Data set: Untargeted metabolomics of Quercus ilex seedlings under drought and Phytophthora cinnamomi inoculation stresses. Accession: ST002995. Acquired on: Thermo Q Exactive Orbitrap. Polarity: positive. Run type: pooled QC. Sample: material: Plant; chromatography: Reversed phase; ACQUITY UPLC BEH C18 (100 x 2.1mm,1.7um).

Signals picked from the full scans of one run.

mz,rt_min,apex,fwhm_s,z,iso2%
102.1275,0.49,1.7e7,2,-,-
241.1541,0.49,1.6e7,2,1,-
121.0281,0.49,1.4e7,4,1,-
170.0809,0.50,1.8e8,2,1,-
130.0860,0.50,3.6e7,3,1,-
319.0783,0.51,1.8e7,3,1,-
98.9840,0.52,5.7e7,8,-,-
127.0152,0.52,2.6e7,3,-,-
118.0860,0.52,1.0e8,3,1,-
210.0969,0.53,8.8e7,5,1,3
174.0758,0.53,3.9e7,4,1,-
121.0646,0.54,3.0e7,2,1,-
170.0809,0.72,5.7e7,5,1,1
130.0497,0.74,6.5e7,13,1,1
98.9840,0.79,2.6e7,4,-,-
182.0810,0.83,8.4e7,9,1,-
98.9840,0.85,2.6e7,4,-,-
121.0646,0.87,2.9e7,6,1,-
129.0544,0.89,1.5e7,2,-,-
132.1017,0.93,3.5e7,2,-,-
98.9840,0.93,2.6e7,6,-,-
98.9840,0.96,2.6e7,4,-,-
132.1017,1.03,6.7e7,8,1,1
98.9840,1.07,2.5e7,5,-,-
141.9584,1.14,1.6e7,173,-,-
98.9840,1.56,2.7e7,40,-,-
307.0810,1.82,4.2e7,8,1,2
98.9840,1.82,2.7e7,5,-,-
166.0860,1.87,5.7e7,9,1,-
120.0806,1.87,1.7e7,9,1,-
98.9840,2.05,2.9e7,66,-,-
163.9764,2.22,2.6e7,171,-,-
158.0810,2.47,2.3e7,15,1,-
98.9840,2.96,1.8e7,3,-,-
98.9840,3.01,1.9e7,26,-,-
289.0704,3.05,2.0e7,11,1,2
205.0969,3.14,1.8e8,5,1,1
188.0703,3.14,8.5e7,5,1,1
579.1493,3.22,1.6e8,3,1,7
867.2118,3.32,1.5e7,3,1,15
114.0912,3.42,4.9e7,4,1,-
123.0435,3.46,1.6e7,2,-,-
313.0675,3.47,2.7e7,5,1,-
139.0386,3.48,8.9e7,5,1,1
289.0702,3.48,2.1e7,5,1,67
123.0435,3.48,2.0e7,3,1,-
334.1278,3.48,1.7e7,5,1,3
291.0857,3.48,2.0e9,5,1,2
213.1117,3.49,1.7e7,4,1,-
306.0964,3.49,1.4e7,5,1,-
147.0437,3.50,1.7e7,5,1,-
98.9840,3.68,1.8e7,93,-,-
132.9581,3.68,1.5e7,269,-,-
190.0496,3.75,6.7e7,4,1,-
130.1589,3.75,2.9e7,3,1,-
579.1489,3.77,2.1e7,4,1,7
164.9842,3.81,2.1e7,25,-,-
209.1534,3.88,2.0e7,3,1,-
265.1432,3.95,1.7e7,3,1,1
199.0575,3.96,1.9e7,3,1,-
153.1272,4.01,1.4e7,3,1,-
479.1728,4.03,1.4e7,3,1,4
164.9842,4.03,2.3e7,13,-,-
360.1437,4.03,1.5e7,3,1,3
386.1594,4.04,2.4e7,4,-,-
386.1595,4.13,6.5e7,3,1,3
403.1570,4.13,2.2e7,3,1,2
302.1231,4.13,1.7e7,3,1,2
360.1437,4.13,1.4e7,3,1,4
317.1204,4.16,2.6e7,3,1,2
312.1649,4.16,1.5e7,3,1,2
344.1701,4.18,7.5e7,3,1,2
349.1255,4.18,5.9e7,3,1,2
579.1494,4.18,5.1e7,3,1,7
372.2011,4.18,1.4e7,3,1,2
164.9842,4.19,2.1e7,2,-,-
509.1836,4.23,3.7e7,3,1,5
164.9842,4.23,2.3e7,6,-,-
209.1534,4.24,1.4e7,3,1,-
291.0860,4.26,3.1e7,3,1,2
375.1258,4.30,4.1e7,3,1,2
164.9842,4.30,2.3e7,14,-,-
370.1702,4.30,1.4e7,3,1,2
479.1731,4.34,6.2e7,3,1,4
209.1534,4.37,3.3e7,2,1,-
441.1723,4.39,1.7e7,3,1,4
227.0911,4.40,1.9e7,3,1,-
257.0992,4.41,1.4e7,2,1,-
379.1358,4.46,1.6e7,2,1,3
346.1493,4.48,2.2e7,3,1,3
351.1047,4.48,2.4e7,3,1,3
375.1257,4.52,1.7e7,3,1,3
493.1887,4.54,3.7e7,3,1,5
164.9842,4.56,2.4e7,95,-,-
227.1250,4.60,1.6e7,3,1,-
279.1200,4.62,7.3e7,3,1,1
257.1380,4.62,3.7e7,3,1,1
209.1145,4.63,1.6e7,3,1,-
227.1250,4.66,1.7e7,3,1,-
207.1377,4.67,1.0e8,5,1,1
